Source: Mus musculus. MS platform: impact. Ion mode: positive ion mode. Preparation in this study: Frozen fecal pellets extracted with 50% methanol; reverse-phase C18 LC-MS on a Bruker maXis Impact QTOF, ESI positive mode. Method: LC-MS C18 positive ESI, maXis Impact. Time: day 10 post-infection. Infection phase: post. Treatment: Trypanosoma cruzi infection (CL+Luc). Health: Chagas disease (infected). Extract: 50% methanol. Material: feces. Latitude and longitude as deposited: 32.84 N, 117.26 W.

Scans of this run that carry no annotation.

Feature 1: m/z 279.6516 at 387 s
data <- data.frame(mz = c(104.1136, 112.9974, 125.0056, 131.0077, 136.9363, 149.0189, 154.9462, 172.9573, 180.9628, 184.0788, 190.9701, 198.9712, 216.9827, 228.9832),
  ab = c(0.51, 0.26, 0.28, 0.23, 0.25, 0.19, 0.24, 0.25, 0.25, 1.00, 0.20, 0.23, 0.32, 0.17))

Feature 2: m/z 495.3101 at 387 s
data <- data.frame(mz = c(165.0971, 184.0777, 188.1501, 222.1338, 327.1966, 328.2018, 335.2140, 355.1880, 411.2523, 412.2561, 449.2575, 477.3023, 493.3260, 495.3109),
  ab = c(0.03, 0.02, 0.02, 0.05, 0.07, 0.03, 0.04, 0.02, 0.11, 0.02, 0.02, 0.02, 0.02, 1.00))

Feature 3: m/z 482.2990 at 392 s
data <- data.frame(mz = c(107.0922, 131.0753, 175.1526, 184.0794, 201.1003, 230.1226, 308.2986, 309.3043, 437.2653, 446.2891, 446.7887, 447.2889, 463.2910, 482.2979),
  ab = c(0.04, 0.11, 0.04, 0.07, 0.06, 0.08, 0.39, 0.08, 0.12, 0.24, 0.14, 0.06, 0.04, 1.00))

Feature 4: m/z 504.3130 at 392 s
data <- data.frame(mz = c(103.0826, 131.0770, 151.0790, 184.0799, 195.0083, 201.1012, 230.1200, 449.2685, 468.3022, 468.8027, 469.3067, 501.3560, 502.3741, 504.3111),
  ab = c(0.04, 0.10, 0.04, 0.04, 0.06, 0.05, 0.08, 0.04, 0.33, 0.23, 0.05, 0.11, 0.05, 1.00))

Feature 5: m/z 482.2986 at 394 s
data <- data.frame(mz = c(95.0916, 126.0281, 131.0763, 194.1091, 201.1010, 213.1675, 308.2978, 309.3021, 446.2879, 446.7914, 447.2893, 465.2906, 479.2784, 482.2985),
  ab = c(0.04, 0.03, 0.07, 0.03, 0.05, 0.03, 0.56, 0.14, 0.14, 0.08, 0.03, 0.03, 0.05, 1.00))

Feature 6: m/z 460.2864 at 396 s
data <- data.frame(mz = c(95.0913, 109.1081, 133.1070, 135.1259, 137.1396, 145.1052, 151.0812, 152.0815, 161.1370, 191.1109, 205.1245, 423.3268, 424.2693, 460.2850),
  ab = c(0.10, 0.09, 0.15, 0.11, 0.08, 0.13, 0.85, 0.10, 0.10, 0.26, 0.13, 0.08, 0.10, 1.00))

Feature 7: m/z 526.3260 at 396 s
data <- data.frame(mz = c(111.0874, 131.0756, 147.1216, 201.1005, 490.3184, 490.8107, 491.3155, 506.3354, 526.3250),
  ab = c(0.02, 0.08, 0.02, 0.03, 0.18, 0.10, 0.04, 0.02, 1.00))

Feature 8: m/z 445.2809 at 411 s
data <- data.frame(mz = c(105.0759, 107.0912, 157.1059, 165.0947, 174.0963, 194.1097, 201.0996, 213.1669, 230.1255, 231.1402, 409.2686, 409.7718, 425.3390, 445.2800),
  ab = c(0.07, 0.09, 0.06, 0.20, 0.08, 0.15, 0.18, 0.08, 0.07, 0.09, 0.29, 0.16, 0.12, 1.00))

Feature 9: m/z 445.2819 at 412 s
data <- data.frame(mz = c(95.0917, 120.0874, 145.1065, 151.0798, 159.1231, 165.0952, 166.0962, 181.0858, 201.0991, 230.1206, 409.2719, 409.7853, 425.3471, 445.2802),
  ab = c(0.12, 0.14, 0.14, 0.12, 0.09, 0.19, 0.10, 0.14, 0.19, 0.14, 0.23, 0.10, 0.13, 1.00))

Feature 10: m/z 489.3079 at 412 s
data <- data.frame(mz = c(87.0532, 117.0955, 163.1521, 165.0936, 351.1956, 375.1972, 409.2365, 453.2944, 453.7884, 454.2982, 460.3028, 487.3353, 487.3821, 489.3058),
  ab = c(0.02, 0.02, 0.02, 0.06, 0.02, 0.02, 0.02, 0.05, 0.04, 0.02, 0.03, 0.10, 0.03, 1.00))

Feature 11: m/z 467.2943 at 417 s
data <- data.frame(mz = c(137.1007, 149.1419, 257.1472, 292.3033, 315.2256, 389.2146, 438.2899, 447.2506, 465.2989, 467.2923),
  ab = c(0.04, 0.04, 0.04, 0.05, 0.05, 0.04, 0.05, 0.05, 0.11, 1.00))

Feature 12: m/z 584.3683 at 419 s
data <- data.frame(mz = c(103.0820, 131.0762, 132.0797, 189.1176, 201.1016, 230.1199, 259.1400, 319.1754, 369.3521, 548.3555, 548.8573, 549.3595, 549.8644, 584.3654),
  ab = c(0.02, 0.11, 0.01, 0.01, 0.03, 0.04, 0.02, 0.02, 0.01, 0.27, 0.15, 0.07, 0.02, 1.00))

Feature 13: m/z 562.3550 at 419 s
data <- data.frame(mz = c(103.0826, 117.0972, 131.0751, 201.0988, 230.1245, 259.1388, 288.1637, 335.1930, 515.3022, 526.3440, 526.8431, 527.3479, 559.3320, 562.3528),
  ab = c(0.01, 0.02, 0.13, 0.02, 0.03, 0.01, 0.02, 0.02, 0.01, 0.31, 0.14, 0.08, 0.01, 1.00))

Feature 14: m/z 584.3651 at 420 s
data <- data.frame(mz = c(117.0977, 131.0763, 133.0915, 141.0224, 181.0839, 189.1154, 201.1012, 230.1229, 259.1416, 288.1643, 548.3569, 548.8564, 549.3587, 584.3661),
  ab = c(0.02, 0.09, 0.02, 0.01, 0.01, 0.01, 0.03, 0.04, 0.02, 0.02, 0.25, 0.16, 0.07, 1.00))

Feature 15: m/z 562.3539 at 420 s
data <- data.frame(mz = c(103.0803, 131.0766, 201.0981, 230.1228, 259.1385, 335.1869, 497.3250, 526.3429, 526.8420, 527.3453, 527.8467, 559.3219, 560.3600, 562.3536),
  ab = c(0.02, 0.11, 0.03, 0.02, 0.02, 0.01, 0.01, 0.26, 0.21, 0.06, 0.02, 0.02, 0.02, 1.00))

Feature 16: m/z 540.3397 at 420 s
data <- data.frame(mz = c(103.0806, 117.0985, 131.0752, 133.0905, 181.0845, 201.1013, 230.1213, 259.1455, 327.1849, 504.3276, 504.8312, 505.3328, 505.8375, 540.3389),
  ab = c(0.02, 0.01, 0.11, 0.02, 0.01, 0.03, 0.03, 0.02, 0.01, 0.26, 0.14, 0.06, 0.02, 1.00))

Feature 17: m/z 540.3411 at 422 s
data <- data.frame(mz = c(103.0790, 117.0971, 131.0764, 133.0923, 189.1173, 201.1013, 230.1226, 485.2666, 504.3279, 504.8326, 505.3315, 505.8316, 511.3368, 540.3391),
  ab = c(0.01, 0.02, 0.04, 0.02, 0.01, 0.02, 0.02, 0.01, 0.21, 0.08, 0.05, 0.01, 0.02, 1.00))

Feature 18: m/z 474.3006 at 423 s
data <- data.frame(mz = c(81.0776, 95.0928, 131.0759, 133.1070, 165.0955, 201.0962, 205.1263, 230.1223, 231.1424, 259.1436, 438.2899, 438.7914, 439.2835, 474.3008),
  ab = c(0.04, 0.03, 0.04, 0.05, 0.14, 0.03, 0.06, 0.05, 0.04, 0.03, 0.35, 0.20, 0.03, 1.00))

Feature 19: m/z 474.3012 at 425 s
data <- data.frame(mz = c(107.0930, 109.1086, 131.0757, 147.1251, 165.0961, 189.0952, 201.1006, 205.1292, 230.1215, 259.1427, 438.2912, 438.7927, 439.2933, 474.3014),
  ab = c(0.02, 0.02, 0.05, 0.02, 0.07, 0.02, 0.04, 0.02, 0.02, 0.03, 0.32, 0.20, 0.06, 1.00))

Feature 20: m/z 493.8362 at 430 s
data <- data.frame(mz = c(116.0765, 147.1250, 155.0169, 223.1161, 371.2439, 389.2202, 447.2705, 460.3053, 467.3134, 467.8173, 468.3055, 491.2741),
  ab = c(0.28, 0.22, 0.48, 0.33, 0.21, 0.32, 0.22, 0.43, 1.00, 0.39, 0.27, 0.44))

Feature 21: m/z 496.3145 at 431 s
data <- data.frame(mz = c(95.0938, 116.0781, 155.0154, 175.1413, 184.0803, 389.2204, 447.2579, 460.8072, 467.3105, 467.8169, 493.2956, 494.3212, 496.3136),
  ab = c(0.01, 0.01, 0.02, 0.01, 0.02, 0.01, 0.02, 0.01, 0.06, 0.04, 0.01, 0.01, 1.00))

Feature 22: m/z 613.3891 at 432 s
data <- data.frame(mz = c(103.0834, 117.0977, 131.0763, 189.1172, 201.0999, 230.1236, 259.1450, 441.3352, 577.3768, 577.8792, 578.3819, 610.3616, 611.3753, 613.3885),
  ab = c(0.03, 0.01, 0.12, 0.01, 0.01, 0.02, 0.02, 0.01, 0.19, 0.18, 0.08, 0.01, 0.01, 1.00))

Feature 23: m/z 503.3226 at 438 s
data <- data.frame(mz = c(131.0767, 194.1113, 201.1018, 331.2107, 447.2979, 461.2631, 467.3126, 467.8135, 468.3152, 468.8185, 500.3378, 500.3809, 501.3514, 503.3217),
  ab = c(0.05, 0.02, 0.03, 0.02, 0.02, 0.02, 0.43, 0.26, 0.08, 0.02, 0.02, 0.03, 0.08, 1.00))

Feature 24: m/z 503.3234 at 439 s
data <- data.frame(mz = c(131.0755, 181.0836, 201.0987, 230.1227, 259.1437, 313.2067, 331.2136, 447.2938, 467.3115, 467.8118, 468.3133, 500.3725, 501.3463, 503.3217),
  ab = c(0.05, 0.02, 0.02, 0.02, 0.01, 0.02, 0.01, 0.01, 0.42, 0.26, 0.08, 0.02, 0.05, 1.00))

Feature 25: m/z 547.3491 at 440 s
data <- data.frame(mz = c(117.0979, 131.0773, 175.1402, 184.0755, 236.0768, 294.1155, 433.2384, 487.2809, 491.2866, 511.3371, 511.8399, 518.3469, 518.8475, 547.3484),
  ab = c(0.02, 0.01, 0.01, 0.01, 0.01, 0.01, 0.01, 0.02, 0.01, 0.03, 0.02, 0.02, 0.01, 1.00))

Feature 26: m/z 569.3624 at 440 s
data <- data.frame(mz = c(103.0457, 117.0951, 131.0764, 175.1407, 313.2016, 361.1846, 371.2410, 419.2257, 533.3480, 533.8530, 535.3096, 540.3590, 540.8564, 569.3621),
  ab = c(0.02, 0.02, 0.01, 0.02, 0.01, 0.01, 0.01, 0.02, 0.04, 0.02, 0.01, 0.03, 0.01, 1.00))

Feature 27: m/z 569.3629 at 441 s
data <- data.frame(mz = c(81.0378, 103.0435, 117.0946, 131.0785, 175.1391, 233.1828, 361.1893, 419.2288, 477.2710, 533.3524, 533.8572, 535.3033, 540.3592, 569.3615),
  ab = c(0.01, 0.01, 0.01, 0.02, 0.01, 0.01, 0.02, 0.01, 0.02, 0.04, 0.02, 0.01, 0.02, 1.00))

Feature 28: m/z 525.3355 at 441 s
data <- data.frame(mz = c(86.1046, 104.1129, 117.0974, 125.0047, 184.0782, 185.0797, 258.1181, 389.2138, 455.3350, 489.3288, 489.8183, 496.3345, 506.3626, 525.3348),
  ab = c(0.05, 0.15, 0.03, 0.03, 0.72, 0.05, 0.03, 0.03, 0.03, 0.05, 0.03, 0.06, 0.03, 1.00))

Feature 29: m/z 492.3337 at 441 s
data <- data.frame(mz = c(98.9889, 131.0765, 135.1236, 137.1412, 331.2142, 403.2318, 447.2791),
  ab = c(0.20, 1.00, 0.21, 0.19, 0.20, 0.23, 0.20))

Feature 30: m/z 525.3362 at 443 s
data <- data.frame(mz = c(104.1130, 117.0997, 125.0063, 184.0785, 185.0821, 341.3079, 389.2144, 489.3222, 489.8281, 496.3332, 496.8322, 506.3601, 523.3284, 525.3351),
  ab = c(0.08, 0.02, 0.02, 0.48, 0.02, 0.02, 0.01, 0.02, 0.02, 0.06, 0.03, 0.04, 0.02, 1.00))

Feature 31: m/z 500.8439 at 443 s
data <- data.frame(mz = c(99.0854, 103.0824, 117.0962, 131.0832, 173.0941, 201.1056, 289.1524, 467.3115, 467.8114, 468.3166, 485.3493, 498.3300, 498.3679, 499.3323),
  ab = c(0.06, 0.08, 0.14, 0.06, 0.07, 0.07, 0.06, 1.00, 0.28, 0.07, 0.07, 0.07, 0.08, 0.43))

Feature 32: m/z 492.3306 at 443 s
data <- data.frame(mz = c(81.0779, 131.0761, 165.0955),
  ab = c(0.35, 1.00, 0.33))

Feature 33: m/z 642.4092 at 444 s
data <- data.frame(mz = c(117.0990, 131.0749, 165.0956, 199.0258, 339.2262, 346.2737, 357.2351, 375.2415, 469.3655, 470.3705, 606.3982, 606.8951, 607.4000, 642.4071),
  ab = c(0.03, 0.22, 0.11, 0.04, 0.03, 0.03, 0.06, 0.04, 0.16, 0.04, 0.21, 0.12, 0.07, 1.00))

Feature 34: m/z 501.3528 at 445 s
data <- data.frame(mz = c(131.0748, 194.1160, 252.1520, 327.1763, 385.2147, 443.2937, 467.3103, 467.8141, 468.3163, 498.3637, 499.2775, 499.3344, 499.3754, 501.3572),
  ab = c(0.05, 0.06, 0.05, 0.04, 0.04, 0.08, 0.38, 0.30, 0.09, 0.08, 0.05, 0.23, 0.19, 1.00))

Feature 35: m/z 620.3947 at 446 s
data <- data.frame(mz = c(103.0816, 117.0982, 131.0753, 132.0796, 175.1388, 189.1157, 353.2017, 371.2151, 540.0057, 584.3867, 584.8856, 585.3838, 617.4251, 620.3931),
  ab = c(0.03, 0.02, 0.18, 0.02, 0.02, 0.02, 0.04, 0.02, 0.02, 0.28, 0.21, 0.09, 0.02, 1.00))

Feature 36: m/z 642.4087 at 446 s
data <- data.frame(mz = c(131.0759, 165.0963, 199.0260, 339.2246, 346.2779, 357.2340, 469.3688, 470.3677, 606.3985, 606.9008, 607.4010, 639.3459, 639.4829, 642.4082),
  ab = c(0.11, 0.15, 0.02, 0.05, 0.04, 0.07, 0.17, 0.04, 0.18, 0.11, 0.08, 0.03, 0.02, 1.00))

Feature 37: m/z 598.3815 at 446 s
data <- data.frame(mz = c(103.0810, 117.0971, 131.0766, 230.1204, 259.1383, 279.2332, 283.2700, 294.1157, 327.1793, 403.2316, 562.3735, 562.8755, 563.3768, 598.3802),
  ab = c(0.03, 0.02, 0.11, 0.02, 0.02, 0.01, 0.02, 0.02, 0.02, 0.01, 0.19, 0.17, 0.06, 1.00))

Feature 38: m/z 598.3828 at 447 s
data <- data.frame(mz = c(81.0398, 89.0662, 103.0827, 117.0971, 131.0767, 135.1192, 175.1384, 189.1178, 294.1133, 562.3740, 562.8742, 563.3749, 563.8779, 598.3820),
  ab = c(0.01, 0.02, 0.01, 0.02, 0.11, 0.01, 0.01, 0.01, 0.01, 0.15, 0.13, 0.06, 0.03, 1.00))

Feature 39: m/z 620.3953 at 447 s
data <- data.frame(mz = c(103.0829, 117.0965, 131.0759, 175.1394, 201.1017, 259.1424, 313.2018, 353.2043, 371.2226, 584.3846, 584.8853, 585.3830, 591.3937, 620.3953),
  ab = c(0.02, 0.03, 0.08, 0.02, 0.02, 0.02, 0.01, 0.05, 0.02, 0.13, 0.10, 0.05, 0.03, 1.00))

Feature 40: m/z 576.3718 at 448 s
data <- data.frame(mz = c(103.0445, 103.0818, 117.0973, 131.0761, 201.1014, 230.1226, 540.3600, 540.8581, 541.3617, 541.8617, 573.3429, 574.3453, 576.3699),
  ab = c(0.02, 0.02, 0.03, 0.05, 0.01, 0.02, 0.28, 0.13, 0.05, 0.03, 0.02, 0.02, 1.00))

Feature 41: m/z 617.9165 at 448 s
data <- data.frame(mz = c(115.0824, 117.0964, 131.0755, 133.0932, 175.1364, 233.1785, 294.1158, 502.3107, 584.3882, 584.8889, 585.3859, 591.3967, 614.4126, 615.3949),
  ab = c(0.09, 0.16, 0.36, 0.11, 0.25, 0.10, 0.08, 0.08, 1.00, 0.51, 0.18, 0.17, 0.19, 0.15))

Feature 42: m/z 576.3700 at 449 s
data <- data.frame(mz = c(117.0959, 131.0771, 175.1389, 230.1217, 245.1538, 403.2282, 540.3588, 540.8635, 541.3669, 541.8560, 547.3591, 549.3147, 573.3586, 576.3694),
  ab = c(0.01, 0.06, 0.02, 0.01, 0.01, 0.01, 0.11, 0.05, 0.03, 0.01, 0.01, 0.01, 0.01, 1.00))

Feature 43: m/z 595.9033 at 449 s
data <- data.frame(mz = c(103.0463, 103.0851, 108.0934, 117.0982, 131.0759, 175.1395, 233.1723, 303.1434, 419.2274, 477.2650, 562.3726, 562.8769, 569.3827, 594.3397),
  ab = c(0.19, 0.17, 0.20, 0.57, 0.49, 0.57, 0.19, 0.29, 0.15, 0.18, 1.00, 0.90, 0.32, 0.17))

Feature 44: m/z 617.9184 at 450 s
data <- data.frame(mz = c(117.0970, 131.0744, 133.0917, 157.1328, 175.1380, 233.1779, 347.1709, 584.3831, 584.8840, 591.3997, 591.8956, 614.4013, 614.9085, 616.3356),
  ab = c(0.66, 0.72, 0.28, 0.26, 0.60, 0.25, 0.24, 1.00, 0.61, 0.39, 0.34, 0.83, 0.37, 0.33))

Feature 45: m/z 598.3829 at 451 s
data <- data.frame(mz = c(103.0455, 117.0979, 131.0748, 175.1385, 361.1848, 419.2283, 477.2711, 562.3703, 562.8761, 563.3742, 569.3840, 569.8781, 593.3515, 598.3822),
  ab = c(0.02, 0.03, 0.02, 0.03, 0.01, 0.02, 0.01, 0.04, 0.02, 0.01, 0.02, 0.02, 0.01, 1.00))

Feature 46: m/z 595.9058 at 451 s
data <- data.frame(mz = c(103.0455, 117.0977, 131.0769, 175.1387, 233.1788, 303.1450, 361.1866, 477.2650, 562.3751, 562.8740, 569.3810, 569.8822, 592.3971, 593.3542),
  ab = c(0.50, 1.00, 0.59, 0.89, 0.46, 0.34, 0.63, 0.33, 0.75, 0.59, 0.81, 0.36, 0.41, 0.42))

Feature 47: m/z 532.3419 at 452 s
data <- data.frame(mz = c(117.0962, 131.0772, 175.1364, 230.1228, 313.1973, 447.2947, 496.2327, 496.3326, 496.8346, 497.3344, 497.8342, 529.3601, 532.3434),
  ab = c(0.02, 0.05, 0.02, 0.03, 0.01, 0.02, 0.02, 0.44, 0.27, 0.07, 0.03, 0.02, 1.00))

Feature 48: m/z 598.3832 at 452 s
data <- data.frame(mz = c(103.0457, 117.0970, 131.0753, 175.1386, 303.1443, 361.1842, 419.2294, 477.2682, 562.3681, 562.8743, 569.3803, 569.8813, 593.3531, 598.3831),
  ab = c(0.02, 0.02, 0.02, 0.02, 0.01, 0.01, 0.02, 0.01, 0.01, 0.02, 0.02, 0.02, 0.01, 1.00))

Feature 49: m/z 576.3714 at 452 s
data <- data.frame(mz = c(103.0454, 108.0925, 117.0964, 131.0761, 175.1371, 233.1793, 375.2030, 433.2431, 540.3567, 540.8593, 547.3665, 547.8594, 549.3248, 576.3702),
  ab = c(0.01, 0.01, 0.01, 0.01, 0.02, 0.01, 0.02, 0.02, 0.02, 0.03, 0.03, 0.01, 0.02, 1.00))

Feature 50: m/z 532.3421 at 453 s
data <- data.frame(mz = c(103.0823, 117.0983, 131.0759, 327.1875, 345.1958, 389.2598, 447.2929, 467.3015, 496.3335, 496.8336, 497.3343, 497.8400, 505.3397, 532.3436),
  ab = c(0.01, 0.01, 0.06, 0.02, 0.01, 0.02, 0.02, 0.01, 0.41, 0.25, 0.08, 0.02, 0.01, 1.00))

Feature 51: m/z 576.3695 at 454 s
data <- data.frame(mz = c(103.0457, 117.0966, 175.1390, 233.1765, 235.2073, 317.1633, 375.1971, 433.2455, 540.3549, 540.8582, 547.3697, 547.8699, 549.3217, 576.3706),
  ab = c(0.01, 0.03, 0.02, 0.01, 0.01, 0.01, 0.01, 0.02, 0.02, 0.01, 0.03, 0.02, 0.01, 1.00))

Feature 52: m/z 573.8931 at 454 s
data <- data.frame(mz = c(103.0461, 117.0963, 131.0759, 157.1270, 175.1366, 317.1596, 375.1995, 433.2524, 491.2829, 540.3579, 540.8564, 547.3669, 548.3690, 549.3231),
  ab = c(0.38, 0.74, 0.47, 0.37, 0.56, 0.63, 0.71, 0.36, 0.55, 1.00, 0.57, 0.98, 0.38, 0.54))

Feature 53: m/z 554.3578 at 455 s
data <- data.frame(mz = c(117.0603, 117.0957, 131.0769, 145.0923, 175.1386, 176.1431, 233.1774, 389.2192, 518.3454, 518.8458, 525.3564, 525.8519, 526.3539, 554.3560),
  ab = c(0.02, 0.02, 0.01, 0.02, 0.02, 0.01, 0.02, 0.03, 0.03, 0.03, 0.07, 0.05, 0.02, 1.00))

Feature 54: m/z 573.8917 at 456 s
data <- data.frame(mz = c(81.0387, 89.0658, 99.0847, 117.0964, 133.0903, 175.1413, 177.1179, 233.1793, 375.1974, 433.2396, 540.3609, 547.3690, 549.3222, 570.3774),
  ab = c(0.54, 0.53, 0.36, 0.57, 0.69, 0.44, 0.38, 0.36, 0.57, 0.61, 1.00, 0.81, 0.37, 0.38))

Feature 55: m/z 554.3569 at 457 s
data <- data.frame(mz = c(117.0606, 117.0974, 145.0923, 175.1380, 331.1758, 389.2504, 447.2587, 505.2966, 518.3412, 518.8417, 525.3537, 525.8560, 526.3591, 554.3563),
  ab = c(0.01, 0.02, 0.01, 0.01, 0.02, 0.01, 0.02, 0.02, 0.02, 0.01, 0.05, 0.02, 0.01, 1.00))

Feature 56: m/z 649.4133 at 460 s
data <- data.frame(mz = c(81.0384, 103.0819, 108.0929, 117.0952, 131.0761, 175.1369, 233.1787, 335.2604, 336.2615, 613.4053, 613.9127, 614.4117, 647.4555, 649.4161),
  ab = c(0.02, 0.03, 0.02, 0.03, 0.07, 0.03, 0.02, 0.14, 0.04, 0.12, 0.07, 0.02, 0.03, 1.00))

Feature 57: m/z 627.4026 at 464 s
data <- data.frame(mz = c(117.0972, 175.1376, 335.1956, 361.1856, 371.2415, 419.2257, 477.2687, 535.3127, 591.3918, 591.8949, 593.3512, 598.3949, 598.9014, 627.4033),
  ab = c(0.04, 0.03, 0.02, 0.01, 0.01, 0.01, 0.01, 0.01, 0.02, 0.01, 0.01, 0.02, 0.01, 1.00))

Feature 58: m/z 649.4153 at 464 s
data <- data.frame(mz = c(103.0477, 117.0963, 157.1081, 175.1395, 186.1287, 331.2165, 335.2611, 347.1740, 463.2539, 471.3799, 613.4019, 620.4120, 637.3704, 649.4152),
  ab = c(0.01, 0.05, 0.01, 0.02, 0.01, 0.01, 0.05, 0.02, 0.01, 0.02, 0.02, 0.02, 0.01, 1.00))

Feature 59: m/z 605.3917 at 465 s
data <- data.frame(mz = c(117.0963, 131.0752, 157.1288, 165.0962, 175.1382, 317.1631, 375.2030, 433.2402, 549.3203, 569.3799, 569.8734, 576.3894, 576.8919, 605.3898),
  ab = c(0.03, 0.01, 0.01, 0.02, 0.02, 0.01, 0.02, 0.01, 0.01, 0.02, 0.02, 0.02, 0.02, 1.00))

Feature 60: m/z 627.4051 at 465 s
data <- data.frame(mz = c(103.0466, 117.0972, 131.0761, 175.1385, 233.1778, 313.1999, 361.1844, 389.2509, 419.2228, 477.2704, 535.3157, 593.3478, 598.4023, 627.4034),
  ab = c(0.01, 0.04, 0.01, 0.03, 0.01, 0.01, 0.03, 0.02, 0.02, 0.02, 0.02, 0.02, 0.02, 1.00))

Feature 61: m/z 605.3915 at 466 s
data <- data.frame(mz = c(103.0469, 117.0974, 131.0770, 165.0955, 175.1375, 375.2010, 389.2570, 433.2424, 491.2885, 549.3190, 576.3853, 576.8898, 602.3889, 605.3907),
  ab = c(0.02, 0.02, 0.01, 0.03, 0.03, 0.02, 0.01, 0.01, 0.02, 0.02, 0.02, 0.02, 0.01, 1.00))

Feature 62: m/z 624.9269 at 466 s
data <- data.frame(mz = c(117.0971, 157.1086, 175.1373, 233.1772, 361.1858, 389.2570, 419.2259, 477.2672, 535.3093, 593.3539, 598.3985, 598.9077, 621.4130, 622.0348),
  ab = c(1.00, 0.34, 0.57, 0.35, 0.29, 0.35, 0.38, 0.50, 0.45, 0.42, 0.89, 0.46, 0.43, 0.86))

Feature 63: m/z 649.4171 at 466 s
data <- data.frame(mz = c(117.0964, 157.1065, 175.1367, 335.2588, 336.2644, 347.1690, 471.3807, 579.3338, 620.4141, 620.9210, 637.3840, 646.4838, 647.4286, 649.4166),
  ab = c(0.05, 0.02, 0.02, 0.10, 0.03, 0.02, 0.03, 0.02, 0.03, 0.03, 0.02, 0.02, 0.03, 1.00))

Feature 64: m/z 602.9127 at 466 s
data <- data.frame(mz = c(103.0457, 117.0967, 157.1278, 165.0940, 175.1391, 233.1765, 317.1602, 375.2057, 433.2425, 549.3274, 569.3779, 576.3881, 576.8947, 599.4014),
  ab = c(0.34, 1.00, 0.36, 0.34, 0.54, 0.35, 0.37, 0.68, 0.73, 0.61, 0.42, 0.67, 0.56, 0.38))

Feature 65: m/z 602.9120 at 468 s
data <- data.frame(mz = c(103.0460, 117.0970, 161.0867, 165.0957, 175.1393, 375.2072, 433.2419, 491.2863, 547.6967, 549.3279, 569.3735, 576.3883, 576.8958, 599.3928),
  ab = c(0.55, 0.96, 0.43, 0.53, 0.94, 0.46, 0.71, 0.57, 0.54, 0.54, 0.43, 1.00, 0.79, 0.59))

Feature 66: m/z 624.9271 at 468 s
data <- data.frame(mz = c(103.0446, 117.0970, 131.0782, 233.1802, 361.1830, 477.2686, 535.3080, 593.3511, 598.4027, 598.8937, 621.4160, 621.9172, 622.0294, 623.0324),
  ab = c(0.34, 0.71, 0.26, 0.38, 0.24, 0.38, 0.34, 0.26, 0.24, 0.35, 0.70, 0.45, 1.00, 0.35))

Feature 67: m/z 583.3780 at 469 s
data <- data.frame(mz = c(117.0593, 117.0976, 131.0754, 175.1397, 186.1318, 233.1784, 273.1351, 331.2155, 389.2151, 389.2480, 447.2595, 554.3743, 554.8745, 583.3779),
  ab = c(0.02, 0.04, 0.02, 0.02, 0.01, 0.01, 0.01, 0.01, 0.02, 0.02, 0.02, 0.05, 0.02, 1.00))

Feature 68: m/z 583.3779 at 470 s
data <- data.frame(mz = c(117.0979, 175.1382, 233.1791, 313.1978, 389.2198, 389.2552, 429.2922, 447.2640, 505.3010, 547.3686, 554.3730, 554.8810, 555.3787, 583.3784),
  ab = c(0.03, 0.02, 0.01, 0.01, 0.03, 0.02, 0.01, 0.02, 0.01, 0.01, 0.06, 0.02, 0.02, 1.00))

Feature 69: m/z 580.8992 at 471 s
data <- data.frame(mz = c(115.0816, 117.0579, 117.0975, 157.1122, 175.1399, 233.1809, 313.2029, 331.1773, 389.2191, 447.2613, 505.3037, 554.3767, 554.8765, 577.3900),
  ab = c(0.38, 0.55, 0.78, 0.21, 0.55, 0.45, 0.27, 0.23, 0.49, 0.40, 0.45, 1.00, 0.45, 0.37))

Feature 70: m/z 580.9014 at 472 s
data <- data.frame(mz = c(117.0627, 117.0975, 131.0763, 175.1398, 331.1851, 389.2245, 447.2761, 505.3025, 547.3619, 554.3731, 554.8780, 555.3823, 577.3880, 579.3535),
  ab = c(0.23, 0.43, 0.25, 0.24, 0.34, 0.38, 0.32, 0.24, 0.20, 1.00, 0.48, 0.25, 0.26, 0.20))

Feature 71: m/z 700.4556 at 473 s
data <- data.frame(mz = c(103.0457, 117.0979, 157.1099, 157.1271, 175.1373, 186.1289, 233.1802, 389.2556, 623.3640, 664.4393, 664.9418, 671.4699, 681.4092, 700.4518),
  ab = c(0.01, 0.05, 0.02, 0.02, 0.07, 0.02, 0.02, 0.02, 0.02, 0.03, 0.02, 0.02, 0.02, 1.00))

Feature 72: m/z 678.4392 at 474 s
data <- data.frame(mz = c(103.0441, 115.0818, 117.0956, 131.0753, 157.1103, 175.1391, 233.1772, 405.2145, 463.2564, 579.3316, 642.4336, 649.4427, 676.4102, 678.4370),
  ab = c(0.02, 0.01, 0.03, 0.02, 0.02, 0.04, 0.02, 0.02, 0.01, 0.02, 0.02, 0.02, 0.03, 1.00))

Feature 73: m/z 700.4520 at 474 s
data <- data.frame(mz = c(103.0447, 117.0967, 131.0770, 133.0947, 157.1105, 175.1381, 233.1779, 331.2127, 389.2512, 623.3602, 664.4343, 671.4561, 681.4048, 700.4510),
  ab = c(0.01, 0.05, 0.01, 0.01, 0.01, 0.06, 0.02, 0.01, 0.02, 0.01, 0.02, 0.02, 0.03, 1.00))

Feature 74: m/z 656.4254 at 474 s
data <- data.frame(mz = c(117.0984, 131.0766, 157.1065, 175.1379, 361.1895, 389.2493, 419.2274, 545.3715, 620.4138, 620.9160, 621.4216, 627.4253, 651.3921, 656.4241),
  ab = c(0.03, 0.02, 0.01, 0.04, 0.02, 0.02, 0.02, 0.01, 0.04, 0.02, 0.01, 0.02, 0.01, 1.00))

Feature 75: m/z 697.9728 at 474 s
data <- data.frame(mz = c(87.0521, 99.0873, 103.0454, 115.0813, 117.0962, 175.1371, 233.1796, 333.1544, 391.1981, 671.4493, 693.9582, 694.4615, 694.9708, 695.4655),
  ab = c(0.21, 0.20, 0.22, 0.20, 0.71, 0.45, 0.28, 0.26, 0.22, 0.25, 0.19, 1.00, 0.40, 0.21))

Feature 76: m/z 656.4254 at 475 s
data <- data.frame(mz = c(103.0440, 117.0977, 175.1370, 313.1991, 331.2119, 361.1863, 389.2574, 419.2297, 477.2665, 535.3124, 593.3527, 627.4197, 651.3952, 656.4241),
  ab = c(0.01, 0.03, 0.04, 0.01, 0.01, 0.01, 0.01, 0.01, 0.02, 0.02, 0.02, 0.02, 0.01, 1.00))

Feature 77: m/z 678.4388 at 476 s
data <- data.frame(mz = c(87.0522, 103.0449, 115.0801, 117.0976, 131.0782, 175.1383, 186.1294, 233.1779, 389.2506, 405.2136, 463.2507, 521.2954, 649.4368, 678.4373),
  ab = c(0.02, 0.02, 0.01, 0.05, 0.01, 0.03, 0.01, 0.02, 0.02, 0.02, 0.01, 0.02, 0.02, 1.00))

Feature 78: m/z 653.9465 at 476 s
data <- data.frame(mz = c(117.0965, 157.1111, 157.1255, 175.1378, 233.1792, 361.1890, 419.2283, 477.2681, 593.3544, 596.3960, 627.4186, 627.9277, 650.4221, 651.3942),
  ab = c(1.00, 0.42, 0.40, 0.69, 0.62, 0.59, 0.41, 0.54, 0.39, 0.35, 0.47, 0.37, 0.48, 0.50))

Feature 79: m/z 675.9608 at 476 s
data <- data.frame(mz = c(117.0970, 157.1089, 175.1370, 233.1804, 405.2097, 463.2509, 579.3342, 637.3760, 642.9296, 649.4360, 649.9400, 672.4490, 672.9504, 673.4450),
  ab = c(0.84, 0.37, 1.00, 0.34, 0.32, 0.34, 0.34, 0.28, 0.29, 0.36, 0.27, 0.93, 0.39, 0.27))

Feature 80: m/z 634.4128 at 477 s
data <- data.frame(mz = c(117.0968, 175.1381, 233.1733, 255.1642, 337.2405, 375.1972, 433.2452, 491.2851, 549.3262, 598.4089, 605.4075, 605.9091, 607.3710, 634.4127),
  ab = c(0.04, 0.02, 0.01, 0.02, 0.02, 0.02, 0.02, 0.01, 0.02, 0.02, 0.02, 0.02, 0.01, 1.00))

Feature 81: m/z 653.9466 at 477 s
data <- data.frame(mz = c(103.0443, 108.0923, 115.0810, 117.0974, 175.1377, 205.1132, 233.1796, 477.2662, 535.3092, 593.3470, 627.4176, 627.9296, 650.4321, 651.3875),
  ab = c(0.38, 0.39, 0.32, 1.00, 0.84, 0.26, 0.48, 0.44, 0.57, 0.40, 0.32, 0.35, 0.54, 0.43))

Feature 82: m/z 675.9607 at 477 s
data <- data.frame(mz = c(103.0454, 117.0988, 131.0751, 157.1081, 175.1399, 233.1799, 389.2621, 405.2152, 447.2970, 463.2521, 521.2985, 579.3295, 672.4547, 672.9499),
  ab = c(0.30, 0.75, 0.33, 0.38, 0.33, 0.32, 0.25, 0.38, 0.25, 0.26, 0.36, 0.25, 1.00, 0.65))

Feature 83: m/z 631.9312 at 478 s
data <- data.frame(mz = c(103.0443, 117.0969, 157.1109, 157.1288, 175.1375, 233.1779, 313.2037, 375.2032, 389.2508, 433.2410, 598.4031, 598.8976, 605.4121, 607.3635),
  ab = c(0.35, 1.00, 0.26, 0.38, 0.70, 0.38, 0.34, 0.24, 0.30, 0.29, 0.26, 0.25, 0.49, 0.34))

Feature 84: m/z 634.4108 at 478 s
data <- data.frame(mz = c(81.0387, 103.0451, 117.0975, 157.1094, 175.1394, 375.2004, 389.2508, 433.2399, 491.2802, 549.3253, 605.4065, 605.9054, 607.3689, 634.4106),
  ab = c(0.01, 0.03, 0.04, 0.02, 0.02, 0.02, 0.02, 0.02, 0.02, 0.02, 0.02, 0.02, 0.01, 1.00))

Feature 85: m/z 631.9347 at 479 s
data <- data.frame(mz = c(115.0834, 117.0974, 157.1109, 175.1378, 233.1791, 331.2084, 375.2039, 389.2516, 433.2452, 491.2805, 549.3292, 605.4098, 605.9048, 629.4315),
  ab = c(0.32, 1.00, 0.33, 0.54, 0.33, 0.43, 0.44, 0.34, 0.32, 0.30, 0.32, 0.47, 0.34, 0.33))

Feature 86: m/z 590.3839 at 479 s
data <- data.frame(mz = c(117.0964, 131.0765, 175.1384, 233.1779, 259.1411, 519.3378, 532.6830, 533.0197, 533.3508, 554.3728, 554.8745, 555.3749, 555.8742, 590.3856),
  ab = c(0.04, 0.09, 0.04, 0.02, 0.03, 0.02, 0.03, 0.02, 0.02, 0.43, 0.23, 0.10, 0.04, 1.00))

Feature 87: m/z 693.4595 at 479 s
data <- data.frame(mz = c(99.0853, 117.0961, 131.0787, 175.1374, 186.1274, 233.1786, 313.2004, 331.2184, 656.4371, 656.9270, 689.9120, 690.4367, 691.4523, 693.4590),
  ab = c(0.03, 0.07, 0.05, 0.08, 0.04, 0.05, 0.04, 0.04, 0.07, 0.04, 0.05, 0.17, 0.20, 1.00))

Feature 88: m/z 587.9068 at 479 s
data <- data.frame(mz = c(89.0681, 101.1033, 117.0971, 131.0763, 133.0938, 175.1370, 389.2551, 447.2980, 532.6940, 554.3736, 554.8774, 555.3765, 584.3759, 584.8845),
  ab = c(0.09, 0.07, 0.09, 0.28, 0.08, 0.11, 0.08, 0.08, 0.07, 1.00, 0.65, 0.23, 0.13, 0.15))

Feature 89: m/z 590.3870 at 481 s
data <- data.frame(mz = c(103.0814, 117.0968, 131.0747, 175.1381, 233.1800, 411.3620, 447.2930, 505.3370, 519.3148, 554.3720, 554.8705, 555.3777, 587.3550, 590.3832),
  ab = c(0.05, 0.07, 0.07, 0.05, 0.04, 0.04, 0.04, 0.03, 0.03, 0.45, 0.30, 0.13, 0.04, 1.00))

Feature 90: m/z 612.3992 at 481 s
data <- data.frame(mz = c(115.0790, 117.0976, 131.0732, 157.1062, 175.1387, 331.1734, 389.2225, 552.0272, 552.3679, 576.3927, 576.8797, 583.3997, 583.8892, 612.3979),
  ab = c(0.02, 0.07, 0.01, 0.02, 0.02, 0.02, 0.02, 0.02, 0.02, 0.03, 0.02, 0.05, 0.03, 1.00))

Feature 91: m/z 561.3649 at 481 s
data <- data.frame(mz = c(117.0980, 132.9924, 175.1378, 331.2100, 371.2443, 403.2298, 447.2923, 525.3075, 525.3544, 525.8581, 526.3521, 526.8610, 559.3828, 561.3667),
  ab = c(0.06, 0.04, 0.10, 0.07, 0.04, 0.05, 0.04, 0.06, 0.56, 0.17, 0.10, 0.05, 0.51, 1.00))
